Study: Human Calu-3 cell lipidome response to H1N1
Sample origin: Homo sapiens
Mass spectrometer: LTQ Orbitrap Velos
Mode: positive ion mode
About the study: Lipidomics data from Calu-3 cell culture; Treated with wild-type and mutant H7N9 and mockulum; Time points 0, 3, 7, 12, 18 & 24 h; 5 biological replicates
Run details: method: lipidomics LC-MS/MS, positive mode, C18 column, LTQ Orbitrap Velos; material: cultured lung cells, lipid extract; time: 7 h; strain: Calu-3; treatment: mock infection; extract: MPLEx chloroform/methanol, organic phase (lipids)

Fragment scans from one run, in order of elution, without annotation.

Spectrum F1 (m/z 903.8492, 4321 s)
data = [(183.970,8),(485.519,8),(576.508,11),(577.453,6),(578.656,6),(601.707,7),(602.874,11),(603.752,45),(604.688,100),(606.612,5),(630.776,9),(868.055,7),(869.055,8),(886.807,61)]

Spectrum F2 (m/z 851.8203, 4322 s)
data = [(551.690,72),(552.495,57),(567.517,26),(593.717,23),(598.295,73),(637.571,19),(669.715,34),(685.682,47),(753.768,72),(792.651,42),(793.781,37),(816.187,57),(833.443,76),(844.115,100)]

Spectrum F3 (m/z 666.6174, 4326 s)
data = [(284.031,19),(311.338,100),(354.284,17),(356.701,16),(383.425,25),(483.284,17),(523.621,12),(588.229,20),(607.774,24),(610.563,22),(620.198,20),(623.416,18),(648.578,38),(649.363,22)]

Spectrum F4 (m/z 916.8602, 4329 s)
data = [(578.637,14),(586.784,14),(587.602,13),(604.757,21),(606.623,31),(617.536,13),(631.692,21),(632.658,47),(633.704,44),(634.662,32),(659.746,39),(660.670,100),(898.938,60),(899.975,38)]

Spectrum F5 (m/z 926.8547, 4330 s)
data = [(420.511,12),(564.492,21),(586.606,17),(595.770,18),(614.623,16),(642.750,24),(644.760,31),(655.825,13),(669.819,19),(670.851,67),(674.610,24),(866.785,11),(869.060,15),(908.791,100)]

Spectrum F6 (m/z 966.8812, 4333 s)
data = [(589.595,6),(617.722,11),(619.704,10),(620.709,23),(621.675,23),(639.701,5),(667.692,6),(681.655,7),(682.680,3),(683.646,8),(709.702,5),(906.570,3),(948.859,5),(949.934,100)]

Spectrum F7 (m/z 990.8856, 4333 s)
data = [(95.086,42),(100.112,42),(109.102,43),(117.865,42),(322.308,36),(398.995,100),(400.002,43),(515.518,40),(624.509,61),(638.971,53),(686.620,54),(707.601,65),(708.600,90),(710.609,71)]

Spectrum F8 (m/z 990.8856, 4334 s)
data = [(597.517,4),(623.584,12),(624.574,6),(625.636,5),(626.647,4),(679.593,3),(681.769,3),(707.683,29),(708.635,12),(709.642,20),(710.761,7),(733.617,4),(974.024,7),(990.890,100)]

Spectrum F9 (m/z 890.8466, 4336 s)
data = [(568.583,41),(585.786,87),(593.295,28),(605.830,50),(609.516,69),(676.768,41),(681.938,65),(695.765,50),(834.942,61),(847.040,75),(860.694,41),(872.929,100),(873.597,67),(881.372,92)]

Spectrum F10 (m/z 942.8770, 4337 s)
data = [(591.634,4),(592.616,10),(593.677,11),(615.723,4),(642.652,4),(643.706,7),(659.725,4),(685.722,6),(686.756,5),(925.004,11),(925.890,100),(926.535,5)]

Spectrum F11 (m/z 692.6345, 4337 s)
data = [(184.073,100)]

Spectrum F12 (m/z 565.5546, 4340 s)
data = [(155.124,21),(169.218,25),(183.167,27),(239.298,18),(253.270,67),(257.254,13),(263.125,21),(281.248,70),(291.322,34),(309.276,100),(325.282,11),(546.794,17),(547.484,20),(548.491,22)]

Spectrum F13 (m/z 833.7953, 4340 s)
data = [(125.000,3),(184.073,100),(185.077,27),(186.077,17)]

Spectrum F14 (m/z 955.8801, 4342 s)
data = [(575.624,71),(586.567,30),(613.552,38),(673.700,55),(685.223,66),(699.775,34),(769.933,27),(829.880,38),(896.330,42),(908.750,31),(916.901,31),(920.500,32),(936.891,97),(937.901,100)]

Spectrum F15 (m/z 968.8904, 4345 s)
data = [(97.100,14),(109.101,15),(116.901,10),(184.073,100),(225.816,12),(283.180,12),(289.104,10),(360.358,13),(472.542,12),(566.320,13),(583.410,14),(691.451,11),(757.782,14),(960.896,12)]

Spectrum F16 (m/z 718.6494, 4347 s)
data = [(183.997,100),(369.338,93),(478.464,5),(577.559,23),(579.542,9),(593.379,20),(657.836,5),(659.526,4),(682.724,5),(683.670,4),(687.325,4),(699.992,7),(700.872,48),(701.642,52)]

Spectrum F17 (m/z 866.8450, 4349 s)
data = [(538.683,5),(564.583,13),(565.585,31),(566.617,20),(567.665,26),(578.744,8),(579.657,8),(591.639,17),(592.613,56),(593.662,98),(607.666,10),(847.885,8),(849.006,29),(849.983,100)]

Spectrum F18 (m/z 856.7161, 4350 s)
data = [(184.132,100),(337.374,17),(502.415,19),(563.609,22),(572.368,50),(575.737,16),(587.793,14),(659.484,19),(746.609,27),(819.899,22),(822.185,41),(832.901,33),(838.020,25),(848.442,37)]

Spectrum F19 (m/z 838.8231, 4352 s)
data = [(301.285,30),(469.565,25),(552.501,27),(555.376,18),(632.300,56),(652.921,6),(779.924,100),(797.085,37),(804.047,23),(820.826,16)]

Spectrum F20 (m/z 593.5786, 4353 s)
data = [(138.115,31),(163.146,22),(253.122,41),(254.286,40),(255.281,29),(281.309,40),(292.305,33),(308.342,100),(309.360,78),(317.184,23),(323.379,37),(324.397,65),(337.393,22),(350.325,44)]

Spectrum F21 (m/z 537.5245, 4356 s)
data = [(127.141,5),(141.070,13),(151.194,8),(155.196,20),(225.187,29),(239.226,14),(263.274,16),(281.257,100),(282.213,7),(297.233,23),(399.280,6),(504.062,14),(519.402,14),(520.206,25)]

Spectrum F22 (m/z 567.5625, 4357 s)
data = [(127.087,13),(155.176,11),(169.176,10),(183.185,15),(198.863,9),(253.303,17),(255.181,8),(282.251,12),(283.354,10),(292.328,12),(298.359,30),(309.347,10),(310.361,100),(326.327,12)]

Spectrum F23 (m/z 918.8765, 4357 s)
data = [(563.802,11),(591.575,11),(593.739,12),(605.748,14),(617.608,15),(618.924,8),(619.766,41),(631.723,8),(635.717,10),(645.638,16),(662.177,9),(735.687,17),(883.596,12),(901.955,100)]

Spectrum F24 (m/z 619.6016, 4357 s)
data = [(135.118,11),(193.218,9),(205.210,9),(265.305,17),(275.345,16),(289.312,13),(309.370,25),(345.334,35),(363.355,100),(391.475,11),(423.372,12),(436.368,12),(583.747,8),(601.399,7)]

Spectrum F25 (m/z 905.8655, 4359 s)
data = [(550.583,11),(552.598,13),(577.549,38),(578.633,38),(603.605,16),(604.655,35),(605.569,48),(606.555,100),(625.667,14),(631.764,9),(632.569,34),(634.788,15),(846.663,16),(888.678,79)]

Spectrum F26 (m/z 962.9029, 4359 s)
data = [(577.542,36),(578.591,95),(579.604,72),(606.646,16),(607.655,17),(635.640,17),(660.722,12),(661.689,46),(662.704,94),(663.696,100),(687.708,18),(688.695,64),(689.713,90),(945.946,84)]

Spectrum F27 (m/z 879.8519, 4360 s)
data = [(480.467,19),(498.998,39),(555.173,19),(581.553,41),(597.459,31),(623.740,34),(697.175,36),(771.200,34),(810.460,63),(820.557,30),(841.879,48),(843.805,100),(848.179,19),(861.722,51)]

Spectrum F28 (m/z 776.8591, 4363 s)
data = [(184.024,12),(235.015,43),(415.393,46),(522.440,35),(550.461,46),(551.845,59),(623.302,26),(699.038,37),(706.879,45),(714.825,17),(719.409,36),(729.321,15),(741.509,58),(758.965,100)]

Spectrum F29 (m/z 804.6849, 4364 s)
data = [(184.091,100),(378.425,4),(551.318,3),(566.463,9),(578.310,4),(617.323,4),(626.657,4),(663.514,8),(711.225,7),(745.541,11),(756.219,8),(779.625,4),(784.929,3),(786.640,11)]

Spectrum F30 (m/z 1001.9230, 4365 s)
data = [(451.001,44),(557.712,47),(574.626,57),(576.691,57),(650.498,62),(673.829,100),(715.298,47),(748.479,51),(902.805,41),(904.828,59),(954.949,48),(983.084,51),(984.770,91),(993.087,47)]

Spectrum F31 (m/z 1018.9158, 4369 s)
data = [(163.810,58),(242.079,63),(285.255,66),(406.039,59),(408.281,59),(462.726,64),(601.517,75),(611.200,79),(724.752,66),(758.537,71),(921.214,100)]

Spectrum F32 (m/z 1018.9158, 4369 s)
data = [(623.613,44),(624.623,34),(625.714,27),(651.687,38),(652.518,28),(653.692,16),(673.778,39),(709.754,32),(719.681,18),(735.872,100),(736.777,57),(737.657,59),(738.694,33),(1001.902,31)]

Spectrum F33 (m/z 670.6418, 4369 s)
data = [(95.086,100),(97.101,76),(107.911,44),(109.102,50),(111.117,54),(134.045,47),(168.192,43),(170.118,59),(176.881,43),(181.010,48),(288.930,48),(360.729,46),(453.091,50),(485.396,46)]

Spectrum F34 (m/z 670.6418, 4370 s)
data = [(233.220,22),(353.244,17),(391.738,17),(392.669,30),(400.437,15),(527.658,19),(588.515,17),(610.642,23),(611.662,18),(614.916,18),(634.431,28),(652.768,100),(653.913,22),(666.512,16)]

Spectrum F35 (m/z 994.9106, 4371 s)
data = [(625.636,6),(626.605,4),(627.740,4),(645.607,13),(647.654,8),(648.681,24),(649.728,23),(695.694,5),(709.751,4),(710.720,4),(711.706,10),(713.727,3),(976.376,4),(977.865,100)]

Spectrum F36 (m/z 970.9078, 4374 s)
data = [(546.452,9),(601.472,17),(602.642,33),(620.769,14),(621.669,16),(643.438,15),(685.780,10),(686.737,9),(713.770,26),(714.696,20),(911.617,9),(952.026,21),(953.260,66),(953.943,100)]

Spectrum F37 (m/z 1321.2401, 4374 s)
data = [(553.346,37),(663.478,38),(863.575,44),(876.366,37),(977.964,63),(989.969,64),(1159.876,42),(1183.514,38),(1184.211,41),(1189.964,60),(1262.875,56),(1263.285,45),(1268.712,100),(1297.367,100)]

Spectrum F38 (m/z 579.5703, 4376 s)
data = [(169.168,52),(197.208,65),(265.299,44),(267.232,89),(309.331,35),(322.345,38),(323.202,100),(481.387,36)]

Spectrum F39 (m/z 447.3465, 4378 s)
data = [(141.154,59),(149.067,7),(289.121,100),(307.191,30),(429.444,4)]

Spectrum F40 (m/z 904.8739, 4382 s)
data = [(184.163,20),(577.346,12),(603.715,21),(604.664,10),(605.764,30),(620.639,8),(646.888,7),(648.759,11),(661.611,7),(844.597,23),(845.739,100),(869.225,14),(886.868,31),(888.115,11)]

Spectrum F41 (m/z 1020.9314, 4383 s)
data = [(611.643,3),(637.608,3),(639.671,4),(651.654,4),(663.608,15),(671.747,5),(673.700,36),(721.685,6),(735.730,3),(761.788,4),(1002.270,3),(1003.264,10),(1003.975,100)]

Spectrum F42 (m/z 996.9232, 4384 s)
data = [(603.409,6),(648.806,14),(649.635,11),(669.624,7),(675.806,12),(695.784,8),(698.242,10),(935.869,7),(936.926,31),(937.977,17),(969.279,10),(978.151,27),(979.316,42),(980.099,100)]

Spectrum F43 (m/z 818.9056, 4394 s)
data = [(622.433,50),(695.678,17),(719.759,17),(730.590,42),(759.653,12),(791.270,22),(800.674,100),(802.264,53)]

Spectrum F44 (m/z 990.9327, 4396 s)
data = [(577.573,24),(578.570,44),(579.544,36),(604.621,24),(605.580,31),(606.579,20),(607.579,16),(688.812,14),(689.729,37),(690.700,84),(691.706,100),(716.712,31),(717.693,47),(974.011,51)]

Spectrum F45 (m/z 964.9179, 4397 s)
data = [(551.646,10),(577.587,34),(578.560,89),(579.571,83),(580.601,8),(607.598,10),(662.689,21),(663.711,34),(664.724,72),(665.797,79),(689.712,11),(690.739,81),(691.730,100),(947.939,29)]

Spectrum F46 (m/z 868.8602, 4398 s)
data = [(184.073,100)]

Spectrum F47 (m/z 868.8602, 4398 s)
data = [(389.220,17),(410.497,39),(599.608,33),(724.347,19),(738.376,22),(810.872,32),(824.569,22),(838.368,45),(839.999,51),(850.457,100),(851.111,66),(852.142,36),(853.888,28),(867.083,61)]

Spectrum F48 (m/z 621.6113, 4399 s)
data = [(183.237,63),(197.197,50),(211.264,45),(239.242,77),(294.297,49),(339.328,67),(347.383,38),(365.433,100),(565.405,65),(573.970,51),(600.305,47),(603.695,58),(604.675,47),(605.587,58)]

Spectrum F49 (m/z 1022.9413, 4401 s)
data = [(673.689,19),(676.658,21),(677.729,18),(723.798,10),(737.795,9),(739.819,7),(763.701,5),(910.972,5),(962.837,7),(988.098,5),(1004.213,7),(1005.104,15),(1005.979,100),(1006.879,6)]

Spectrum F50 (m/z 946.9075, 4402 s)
data = [(319.270,26),(481.260,28),(641.405,25),(662.604,26),(692.177,27),(695.558,47),(709.690,62),(719.672,32),(834.120,28),(901.782,23),(907.999,49),(910.134,43),(928.778,100),(931.638,48)]

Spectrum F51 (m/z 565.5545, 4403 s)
data = [(155.157,15),(239.209,10),(281.352,91),(282.306,9),(291.284,10),(297.307,13),(299.370,17),(309.237,100),(310.251,16),(327.379,27),(355.234,16),(505.438,22),(547.462,82),(548.401,68)]

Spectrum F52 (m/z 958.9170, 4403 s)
data = [(575.528,45),(603.689,16),(631.661,51),(659.725,80),(673.789,11),(685.578,29),(687.896,22),(797.533,11),(899.073,15),(902.378,15),(927.020,12),(940.355,35),(941.095,75),(942.017,100)]

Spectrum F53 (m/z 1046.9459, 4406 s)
data = [(292.258,27),(318.266,33),(652.729,100),(721.545,35),(740.908,60),(764.960,29),(790.825,24),(988.052,44),(999.100,33),(1003.303,26),(1011.594,28),(1028.174,23),(1029.105,71),(1037.985,33)]

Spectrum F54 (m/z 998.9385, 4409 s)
data = [(605.662,8),(631.565,12),(647.907,11),(648.930,12),(649.814,15),(671.774,9),(773.753,8),(938.283,9),(941.663,8),(963.090,8),(971.324,10),(980.057,22),(981.038,36),(981.937,100)]

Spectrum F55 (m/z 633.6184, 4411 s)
data = [(127.096,17),(177.147,15),(211.210,19),(239.181,38),(265.296,26),(291.720,13),(295.212,21),(359.361,31),(373.743,17),(377.373,100),(507.599,27),(559.719,20),(590.340,21),(615.503,71)]

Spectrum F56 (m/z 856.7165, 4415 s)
data = [(183.973,100),(320.269,6),(513.446,6),(533.491,5),(594.701,5),(656.586,5),(744.757,8),(779.636,7),(784.806,7),(796.792,6),(815.411,9),(821.983,5),(822.791,6),(839.037,6)]

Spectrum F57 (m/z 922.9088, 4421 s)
data = [(537.620,13),(577.689,11),(634.606,10),(635.588,18),(647.689,9),(648.684,41),(649.692,57),(676.439,13),(705.664,9),(723.579,16),(810.825,12),(904.611,24),(905.929,100),(914.114,11)]

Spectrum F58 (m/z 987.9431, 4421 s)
data = [(575.643,32),(578.556,63),(604.710,36),(687.312,62),(688.815,53),(702.726,31),(731.771,40),(887.027,42),(945.096,30),(948.165,34),(951.842,40),(969.662,100),(970.379,32),(971.138,93)]

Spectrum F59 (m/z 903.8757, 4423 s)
data = [(537.631,5),(551.577,9),(563.389,3),(565.681,4),(593.659,4),(619.665,11),(621.761,8),(635.584,5),(647.670,100),(648.780,6),(675.884,4),(868.028,3),(885.959,4)]

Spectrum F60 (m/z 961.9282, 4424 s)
data = [(305.264,40),(625.659,77),(653.695,37),(864.174,49),(869.133,100),(891.141,35),(899.748,49),(918.279,40),(922.119,44),(924.329,69),(925.706,35),(941.037,64),(944.058,98),(945.044,36)]

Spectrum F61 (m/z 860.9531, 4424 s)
data = [(175.170,3),(184.073,100),(185.077,18),(186.077,10),(238.222,3),(294.197,4),(352.033,4),(600.793,3),(651.250,3),(673.714,4),(856.591,3)]

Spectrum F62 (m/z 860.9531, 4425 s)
data = [(285.110,15),(495.189,17),(541.308,10),(551.561,10),(600.388,9),(608.414,20),(692.546,16),(737.944,13),(802.498,13),(825.931,100),(834.195,41),(840.385,18),(843.619,15),(845.126,19)]

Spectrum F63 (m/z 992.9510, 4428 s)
data = [(577.616,29),(578.570,88),(579.542,75),(605.573,18),(606.610,53),(607.713,36),(665.733,18),(690.743,39),(691.711,62),(692.709,70),(693.757,100),(718.783,49),(719.773,83),(975.995,27)]

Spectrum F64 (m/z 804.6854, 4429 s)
data = [(183.986,100),(365.224,15),(591.482,19),(678.637,14),(722.201,12),(744.029,9),(764.420,7),(770.939,8),(772.925,9),(779.860,14),(781.056,11),(783.933,10),(786.692,10),(787.329,15)]

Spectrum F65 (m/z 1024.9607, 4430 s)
data = [(613.688,7),(641.715,5),(647.732,7),(675.820,22),(737.792,4),(738.730,6),(739.804,7),(740.737,4),(741.698,4),(767.836,4),(964.786,4),(1006.253,6),(1007.973,100)]

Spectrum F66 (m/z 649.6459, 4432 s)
data = [(155.188,44),(169.077,51),(253.221,48),(281.224,63),(291.276,37),(337.361,33),(369.368,37),(392.241,91),(393.415,100),(589.436,30),(593.513,99),(619.462,35),(631.641,46),(632.406,72)]

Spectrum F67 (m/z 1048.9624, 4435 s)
data = [(597.779,49),(651.562,95),(693.238,57),(739.061,46),(765.787,57),(767.008,79),(767.878,64),(989.212,48),(1003.240,56),(1004.753,93),(1008.231,100),(1009.291,78),(1020.027,50),(1031.089,56)]

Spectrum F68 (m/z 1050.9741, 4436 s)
data = [(410.357,50),(703.891,40),(812.512,41),(877.294,34),(909.066,43),(952.149,37),(991.061,100),(1004.952,79),(1008.198,96),(1009.035,71),(1030.241,39),(1031.911,62),(1033.743,78),(1042.150,90)]

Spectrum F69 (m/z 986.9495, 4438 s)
data = [(575.628,32),(603.578,29),(647.628,14),(687.711,84),(701.580,14),(924.222,15),(927.873,20),(944.011,16),(946.326,15),(952.184,18),(955.139,14),(968.258,40),(969.104,63),(969.939,100)]

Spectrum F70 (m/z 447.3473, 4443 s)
data = [(99.069,11),(140.987,57),(149.096,4),(289.064,100),(307.130,26),(429.354,6),(430.255,4)]

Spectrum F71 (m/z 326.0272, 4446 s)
data = [(222.994,4),(223.978,9),(224.979,71),(266.006,39),(266.989,100)]

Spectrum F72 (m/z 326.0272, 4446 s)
data = [(233.210,7),(265.963,100),(266.921,41),(283.132,4),(284.182,3),(289.953,6),(291.196,3),(307.192,24),(308.184,14),(309.257,5)]

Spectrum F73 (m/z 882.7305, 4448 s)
data = [(183.978,100),(481.356,5),(574.562,5),(625.489,8),(626.412,5),(679.370,5),(822.702,9),(823.799,9),(855.667,15),(864.271,21),(864.988,31),(867.628,4),(872.552,6),(873.542,5)]

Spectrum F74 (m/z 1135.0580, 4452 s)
data = [(388.177,8),(614.851,19),(783.355,16),(834.530,10),(861.891,31),(1023.110,22),(1036.183,15),(1059.238,15),(1075.484,18),(1088.282,13),(1089.330,46),(1090.914,38),(1100.237,15),(1117.404,100)]

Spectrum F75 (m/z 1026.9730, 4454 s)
data = [(612.610,9),(675.578,6),(678.896,12),(679.776,12),(727.739,8),(740.761,10),(741.822,8),(966.198,12),(967.837,7),(969.056,6),(980.175,8),(1008.203,14),(1009.410,46),(1010.088,100)]

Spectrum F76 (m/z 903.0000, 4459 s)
data = [(577.626,15),(601.383,20),(603.565,100),(610.906,12),(759.780,11),(828.944,10),(843.461,76),(844.723,16),(847.071,12),(859.038,13),(868.073,18),(874.853,16),(885.020,53),(886.023,38)]

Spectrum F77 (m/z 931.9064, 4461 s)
data = [(563.656,44),(604.647,17),(619.700,8),(630.728,7),(632.684,14),(647.787,20),(649.771,34),(663.579,12),(675.722,100),(689.841,6),(872.668,7),(888.122,6),(914.298,11),(915.038,14)]

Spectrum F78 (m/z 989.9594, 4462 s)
data = [(426.205,22),(603.589,30),(604.546,27),(606.661,26),(677.721,25),(689.555,22),(690.600,35),(702.904,24),(748.609,30),(795.189,23),(929.787,56),(939.345,26),(971.686,100),(972.991,94)]

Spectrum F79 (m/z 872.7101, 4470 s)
data = [(184.026,100),(455.143,3),(491.585,5),(492.363,4),(575.615,11),(599.587,4),(608.597,4),(698.794,3),(847.120,4),(850.068,4),(854.107,8),(855.183,21),(855.881,4)]

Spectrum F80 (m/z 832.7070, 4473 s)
data = [(183.994,100),(185.006,29),(186.046,5),(281.053,4),(355.154,12),(814.581,7),(815.449,7)]

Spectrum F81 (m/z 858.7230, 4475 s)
data = [(183.983,100),(185.104,20),(186.046,6),(410.362,5),(746.862,5),(759.761,4),(827.141,3),(840.077,5),(840.783,13),(841.591,16)]

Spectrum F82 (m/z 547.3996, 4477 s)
data = [(305.107,100),(323.093,21),(417.167,6),(435.233,63),(529.461,22),(530.411,45)]

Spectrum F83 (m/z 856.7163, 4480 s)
data = [(184.025,100)]

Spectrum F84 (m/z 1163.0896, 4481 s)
data = [(253.169,16),(756.966,46),(892.713,18),(1103.059,21),(1104.018,27),(1104.968,32),(1106.921,26),(1120.410,17),(1128.330,14),(1129.418,17),(1130.197,21),(1131.439,15),(1134.587,17),(1145.196,100)]

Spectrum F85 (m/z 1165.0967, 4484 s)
data = [(390.073,31),(804.962,26),(863.813,45),(932.068,32),(1020.075,37),(1053.240,26),(1083.227,28),(1105.397,45),(1112.877,25),(1129.263,25),(1130.303,26),(1135.032,24),(1145.351,48),(1146.665,100)]

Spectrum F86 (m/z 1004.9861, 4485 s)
data = [(591.870,18),(619.753,10),(649.601,12),(676.941,10),(705.902,31),(731.819,27),(960.730,12),(961.980,12),(966.170,17),(969.879,42),(970.519,10),(986.488,42),(987.515,85),(988.158,100)]

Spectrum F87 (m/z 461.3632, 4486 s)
data = [(155.163,31),(289.137,45),(303.260,36),(307.262,24),(321.227,17),(387.316,14),(401.329,22),(403.466,14),(405.256,9),(417.271,14),(443.438,100),(444.321,48),(445.234,8),(459.236,10)]

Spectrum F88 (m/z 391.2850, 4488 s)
data = [(71.099,6),(113.086,30),(148.987,82),(166.980,19),(261.110,17),(279.149,100),(373.318,3)]

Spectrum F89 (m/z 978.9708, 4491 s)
data = [(565.653,19),(677.834,30),(679.858,26),(691.830,21),(692.717,15),(704.765,28),(705.784,52),(918.718,38),(919.595,42),(959.869,15),(960.864,100),(961.970,73),(962.981,19),(970.297,26)]

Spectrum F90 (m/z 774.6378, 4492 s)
data = [(183.983,100),(739.856,4),(750.979,3),(756.599,7),(757.683,5)]

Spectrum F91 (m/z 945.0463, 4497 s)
data = [(603.464,13),(854.682,16),(885.834,25),(887.018,15),(900.836,14),(903.152,16),(910.411,18),(911.092,12),(912.617,19),(918.877,12),(926.760,71),(927.816,100),(928.467,22),(935.765,16)]
